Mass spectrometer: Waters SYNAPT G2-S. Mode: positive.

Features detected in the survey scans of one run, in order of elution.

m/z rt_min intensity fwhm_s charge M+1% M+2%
244.905 2.36 8.6e2 94 - - -
426.842 2.36 8.4e2 53 - - -
460.810 2.36 8.3e2 37 - - -
232.929 2.36 8.1e2 118 - - -
152.948 2.36 7.9e2 115 - - -
142.961 2.36 6.7e2 41 - - -
334.837 2.36 5.7e2 29 - - -
408.797 2.36 5.5e2 25 - - -
282.862 2.36 4.7e2 40 - - -
194.937 2.36 4.6e2 45 - - -
151.951 2.36 4.4e2 29 - - -
436.833 2.36 3.7e2 25 - - -
246.863 2.44 4.3e3 49 - - -
376.821 2.44 1.3e3 34 - - -
244.918 2.44 1.2e3 66 - - -
234.885 2.44 8.6e2 83 - - -
434.851 2.44 8.3e2 97 - - -
290.869 2.44 8.2e2 118 - - -
218.868 2.44 7.5e2 32 - - -
302.819 2.44 7.1e2 36 - - -
248.901 2.44 6.8e2 20 - - -
258.931 2.44 6.2e2 37 - - -
199.942 2.44 6.1e2 58 - - -
127.039 2.44 5.9e2 45 - - -
249.940 2.44 5.5e2 44 - - -
194.955 2.44 5.4e2 69 - - -
286.848 2.44 5.0e2 32 - - -
520.786 2.44 3.9e2 20 - - -
318.864 2.50 1.8e3 93 - - -
170.929 2.50 1.2e3 80 - - -
182.963 2.50 1.1e3 62 - - -
240.926 2.50 8.2e2 97 - - -
230.929 2.50 7.7e2 152 - - -
286.914 2.50 5.7e2 44 - - -
352.832 2.50 5.7e2 69 - - -
414.800 2.50 5.0e2 52 - - -
442.809 2.50 4.8e2 49 - - -
216.125 2.56 4.9e3 26 - - -
219.055 2.56 4.3e3 25 - - -
303.007 2.56 1.3e3 42 - - -
241.037 2.56 1.1e3 42 - - -
173.049 2.56 1.0e3 25 - - -
258.894 2.56 6.5e2 41 - - -
370.881 2.56 6.4e2 38 - - -
328.900 2.56 6.3e2 37 - - -
237.008 2.56 6.0e2 99 - - -
211.095 2.64 1.9e3 45 - - -
110.009 2.64 1.4e3 107 - - -
107.086 2.64 1.2e3 79 - - -
261.111 2.64 1.1e3 71 - - -
130.065 2.64 1.1e3 24 - - -
266.929 2.64 1.0e3 106 - - -
239.090 2.64 1.0e3 46 - - -
266.883 2.64 9.8e2 29 - - -
136.113 2.64 7.4e2 34 - - -
149.954 2.64 7.2e2 66 - - -
474.833 2.64 7.2e2 61 - - -
225.111 2.70 3.8e3 75 - - -
223.095 2.70 3.5e3 46 - - -
162.128 2.70 3.2e3 24 - - -
434.780 2.70 2.1e3 33 - - -
183.102 2.70 2.0e3 33 - - -
213.110 2.70 1.7e3 38 - - -
193.084 2.70 1.6e3 63 - - -
153.092 2.70 1.5e3 67 - - -
115.055 2.70 1.4e3 26 - - -
265.105 2.70 1.3e3 50 - - -
151.076 2.70 1.2e3 46 - - -
255.121 2.70 1.1e3 50 - - -
123.081 2.70 1.1e3 87 - - -
276.973 2.70 1.0e3 29 - - -
227.089 2.70 9.6e2 29 - - -
241.107 2.70 8.1e2 41 - - -
169.086 2.70 8.0e2 38 - - -
430.773 2.70 5.0e2 41 - - -
177.113 2.79 3.8e3 41 - - -
193.139 2.79 3.0e3 38 - - -
267.121 2.79 2.5e3 50 - - -
300.991 2.79 2.4e3 21 - - -
209.078 2.79 2.2e3 41 - - -
281.137 2.79 2.1e3 58 - - -
292.192 2.79 1.6e3 17 - - -
316.963 2.79 1.3e3 24 - - -
321.130 2.79 1.2e3 41 - - -
496.339 2.79 8.9e2 26 - - -
195.123 2.79 8.8e2 58 - - -
309.130 2.79 8.4e2 58 - - -
247.093 2.79 7.9e2 132 - - -
185.049 2.79 7.7e2 38 - - -
137.059 2.79 6.6e2 50 - - -
155.107 2.79 6.5e2 29 - - -
363.238 2.85 4.6e3 16 - - -
195.100 2.85 4.1e3 41 - - -
239.126 2.85 3.4e3 67 - - -
237.110 2.85 3.3e3 55 - - -
699.405 2.85 3.2e3 24 - - -
253.142 2.85 2.4e3 79 - - -
192.941 2.85 2.3e3 149 - - -
174.128 2.85 1.8e3 53 - - -
176.144 2.85 1.4e3 46 - - -
